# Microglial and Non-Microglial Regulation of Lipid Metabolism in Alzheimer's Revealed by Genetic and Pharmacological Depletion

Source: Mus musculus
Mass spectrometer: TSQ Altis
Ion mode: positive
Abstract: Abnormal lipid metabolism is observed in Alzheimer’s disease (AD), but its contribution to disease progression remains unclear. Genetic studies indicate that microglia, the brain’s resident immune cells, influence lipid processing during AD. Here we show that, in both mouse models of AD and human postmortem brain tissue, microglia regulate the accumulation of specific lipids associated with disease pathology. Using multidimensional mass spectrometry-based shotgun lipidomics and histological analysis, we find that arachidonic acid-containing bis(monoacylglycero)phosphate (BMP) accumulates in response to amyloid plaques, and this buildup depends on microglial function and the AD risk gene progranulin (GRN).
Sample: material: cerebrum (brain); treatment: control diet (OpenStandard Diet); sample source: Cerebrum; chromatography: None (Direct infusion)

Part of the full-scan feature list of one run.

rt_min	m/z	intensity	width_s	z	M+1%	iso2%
0.18	868.2	1.2e5	7	-	-	-
0.22	909.2	1.5e5	8	-	-	-
0.23	993.2	1.3e5	7	-	-	-
0.25	890.1	1.8e5	8	-	-	-
0.25	918.1	1.7e5	7	-	-	-
0.25	944.1	1.7e5	7	-	-	-
0.28	991.7	1.6e5	14	-	-	-
0.28	976.0	1.2e5	8	-	-	-
0.30	657.8	1.8e5	6	-	-	-
0.30	934.2	1.8e5	7	-	-	-
0.30	949.2	1.7e5	12	-	-	-
0.32	845.2	1.8e5	14	-	-	-
0.32	864.1	1.8e5	7	-	-	-
0.32	996.2	1.4e5	7	-	-	-
0.33	941.3	1.5e5	7	-	-	-
0.33	977.8	1.5e5	9	-	-	-
0.35	979.7	1.4e5	7	-	-	-
0.37	556.5	1.8e5	40	-	-	-
0.37	852.2	1.5e5	9	-	-	-
0.38	901.2	1.8e5	8	-	-	-
0.43	873.5	1.8e5	9	-	-	-
0.43	975.5	1.7e5	18	-	-	-
0.45	666.0	1.9e5	9	-	-	-
0.45	975.1	1.8e5	16	-	-	-
0.47	686.2	1.9e5	12	-	-	-
0.47	637.7	1.6e5	8	-	-	-
0.48	512.1	1.6e5	18	-	-	-
0.52	987.3	1.8e5	16	-	-	-
0.53	664.0	1.7e5	15	-	-	-
0.55	612.4	1.9e5	276	-	-	-
0.55	509.8	1.9e5	6	-	-	-
0.57	597.3	1.7e5	8	-	-	-
0.62	955.1	1.7e5	11	-	-	-
0.63	580.8	9.9e4	6	-	-	-
0.65	584.5	1.5e5	27	-	-	-
0.67	852.1	1.9e5	15	-	-	-
0.67	907.1	1.8e5	11	-	-	-
0.67	613.8	1.8e5	280	-	-	-
0.68	560.8	1.7e5	7	-	-	-
0.68	655.8	1.6e5	10	-	-	-
0.70	504.3	1.7e5	26	-	-	-
0.70	921.9	1.5e5	6	-	-	-
0.73	637.9	1.2e5	7	-	-	-
0.75	522.9	1.7e5	7	-	-	-
0.77	650.5	1.7e5	259	-	-	-
0.77	534.1	1.5e5	7	-	-	-
0.77	514.0	1.4e5	14	-	-	-
0.77	581.6	1.3e5	11	-	-	-
0.78	594.0	1.8e5	8	-	-	-
0.78	592.2	1.6e5	16	-	-	-
0.80	523.2	1.8e5	31	-	-	-
0.80	644.0	1.7e5	17	-	-	-
0.82	512.9	1.4e5	13	-	-	-
0.83	649.7	1.7e5	259	-	-	-
0.83	576.7	1.3e5	10	-	-	-
0.85	510.9	1.8e5	14	-	-	-
0.85	981.0	1.7e5	6	-	-	-
0.85	614.3	1.7e5	253	-	-	-
0.87	606.1	1.6e5	250	-	-	-
0.87	665.0	1.4e5	251	-	-	-
0.87	512.0	9.8e4	6	-	-	-
0.89	997.8	1.8e5	12	-	-	-
0.89	642.4	1.7e5	252	-	-	-
0.89	571.8	1.7e5	8	-	-	-
0.89	578.1	1.7e5	11	-	-	-
0.89	607.0	1.6e5	251	-	-	-
0.89	594.2	1.4e5	12	-	-	-
0.90	585.1	1.8e5	11	-	-	-
0.90	591.0	1.7e5	14	-	-	-
0.90	664.2	1.5e5	11	-	-	-
0.92	626.4	1.8e5	13	-	-	-
0.92	644.7	1.6e5	248	-	-	-
0.94	995.8	1.7e5	253	-	-	-
0.94	610.7	1.7e5	9	-	-	-
0.94	995.0	1.5e5	248	-	-	-
0.94	938.0	1.3e5	7	-	-	-
0.95	660.1	1.7e5	254	-	-	-
0.95	901.2	9.2e4	249	-	-	-
0.97	962.9	1.9e5	246	-	-	-
0.97	923.2	1.9e5	245	-	-	-
0.97	882.0	1.6e5	250	-	-	-
0.97	988.2	1.6e5	244	-	-	-
0.97	608.4	1.4e5	16	-	-	-
0.97	584.2	1.4e5	7	-	-	-
0.97	935.9	1.3e5	246	-	-	-
0.99	960.3	1.8e5	251	-	-	-
0.99	636.8	1.8e5	257	-	-	-
1.00	928.6	1.7e5	247	-	-	-
1.00	616.7	1.6e5	247	-	-	-
1.00	685.1	1.4e5	247	-	-	-
5.05	966.2	1.1e5	6	-	-	-
5.06	691.1	1.4e5	6	-	-	-
5.08	708.9	1.7e5	5	-	-	-
5.08	998.7	6.6e4	4	-	-	-
5.08	678.3	6.3e4	5	-	-	-
5.09	671.0	9.0e4	4	-	-	-
5.09	615.9	8.9e4	8	-	-	-
5.09	612.9	6.3e4	6	-	-	-
5.12	829.0	1.4e5	6	-	-	-
5.12	884.3	9.2e4	9	-	-	-
5.12	873.4	6.9e4	5	-	-	-
5.13	982.9	8.3e4	6	-	-	-
5.14	716.1	1.1e5	5	-	-	-
5.14	705.3	9.0e4	4	-	-	-
5.14	847.0	6.5e4	8	-	-	-
5.16	608.4	7.4e4	7	-	-	-
5.17	635.1	8.7e4	10	-	-	-
5.18	852.8	7.6e4	6	-	-	-
5.18	952.8	6.7e4	8	-	-	-
5.21	712.1	1.2e5	8	-	-	-
5.22	980.9	1.3e5	14	-	-	-
5.22	651.8	1.0e5	6	-	-	-
5.24	625.7	1.6e5	4	-	-	-
5.24	703.2	1.6e5	18	-	-	-
5.24	916.5	1.6e5	43	1	92	-
5.24	906.6	1.5e5	10	-	-	-
5.24	967.1	1.4e5	9	-	-	-
5.24	714.9	1.4e5	7	-	-	-
5.24	924.0	1.3e5	7	-	-	-
5.24	997.3	1.3e5	14	-	-	-
5.24	897.0	1.3e5	7	-	-	-
5.24	872.2	1.3e5	4	-	-	-
5.24	990.1	1.1e5	8	-	-	-
5.24	962.2	1.1e5	6	-	-	-
5.25	912.2	1.7e5	8	-	-	-
5.25	652.4	1.5e5	8	-	-	-
5.25	991.9	1.4e5	5	1	84	-
5.25	969.9	1.4e5	23	-	-	-
5.25	628.0	1.4e5	14	-	-	-
5.25	962.6	1.4e5	8	-	-	-
5.25	921.3	1.4e5	7	-	-	-
5.25	944.9	1.3e5	3	-	-	-
5.25	955.3	1.3e5	7	-	-	-
5.25	975.7	1.3e5	23	-	-	-
5.25	988.3	1.2e5	3	-	-	-
5.25	937.3	1.2e5	7	-	-	-
5.25	706.9	1.1e5	7	-	-	-
5.26	886.7	1.9e5	6	-	-	-
5.26	928.3	1.7e5	14	-	-	-
5.26	940.5	1.7e5	47	1	93	-
5.26	646.3	1.5e5	7	-	-	-
5.26	868.0	1.5e5	5	-	-	-
5.26	950.0	1.4e5	17	-	-	-
5.26	934.1	1.1e5	6	-	-	-
5.26	670.8	1.1e5	6	-	-	-
5.28	600.9	1.8e5	8	-	-	-
5.28	719.2	1.8e5	11	-	-	-
5.28	911.4	1.4e5	12	-	-	-
5.28	875.2	1.4e5	14	-	-	-
5.28	882.1	1.3e5	14	-	-	-
5.28	984.0	1.3e5	6	-	-	-
5.28	948.1	1.2e5	7	1	72	-
5.28	973.0	1.2e5	10	-	-	-
5.28	665.8	1.2e5	25	-	-	-
5.28	961.4	1.1e5	27	-	-	-
5.28	657.8	1.1e5	6	-	-	-
5.28	919.1	1.0e5	26	-	-	-
5.29	637.0	1.7e5	11	-	-	-
5.29	662.3	1.6e5	23	-	-	-
5.29	620.5	1.6e5	14	-	-	-
5.29	858.0	1.5e5	9	-	-	-
5.29	618.4	1.5e5	8	-	-	-
5.29	659.9	1.4e5	19	-	-	-
5.29	982.4	1.2e5	10	-	-	-
5.29	640.8	1.2e5	8	-	-	-
5.29	658.2	1.1e5	15	-	-	-
5.30	671.2	1.8e5	23	-	-	-
5.30	657.2	1.7e5	8	-	-	-
5.30	686.8	1.6e5	21	-	-	-
5.30	887.5	1.5e5	15	-	-	-
5.30	613.9	1.4e5	15	-	-	-
5.30	974.5	1.1e5	5	-	-	-
5.32	862.1	1.8e5	3	-	-	-
5.32	914.2	1.6e5	14	-	-	-
5.32	892.1	1.6e5	10	-	-	-
5.32	894.2	1.5e5	7	-	-	-
5.32	895.9	1.5e5	15	-	-	-
5.32	601.8	1.3e5	9	-	-	-
5.32	958.3	1.3e5	10	-	-	-
5.32	610.6	1.3e5	11	-	-	-
5.32	928.7	1.3e5	11	-	-	-
5.32	656.0	1.2e5	9	-	-	-
5.32	642.3	1.2e5	14	-	-	-
5.32	936.5	1.2e5	12	-	-	-
5.33	717.3	1.7e5	14	-	-	-
5.33	944.5	1.6e5	14	-	-	-
5.33	634.5	1.5e5	10	-	-	-
5.33	971.2	1.5e5	6	1	89	-
5.33	925.4	1.4e5	10	-	-	-
5.33	979.4	1.3e5	19	-	-	-
5.33	685.9	9.8e4	8	-	-	-
5.34	974.1	1.6e5	14	-	-	-
5.34	611.7	1.5e5	6	-	-	-
5.34	605.8	1.4e5	18	-	-	-
5.34	967.5	1.4e5	10	-	-	-
5.34	988.8	1.4e5	31	-	-	-
5.34	626.2	1.2e5	8	-	-	-
5.34	844.0	1.2e5	10	-	-	-
5.34	956.7	1.2e5	17	-	-	-
5.34	744.2	1.0e5	4	-	-	-
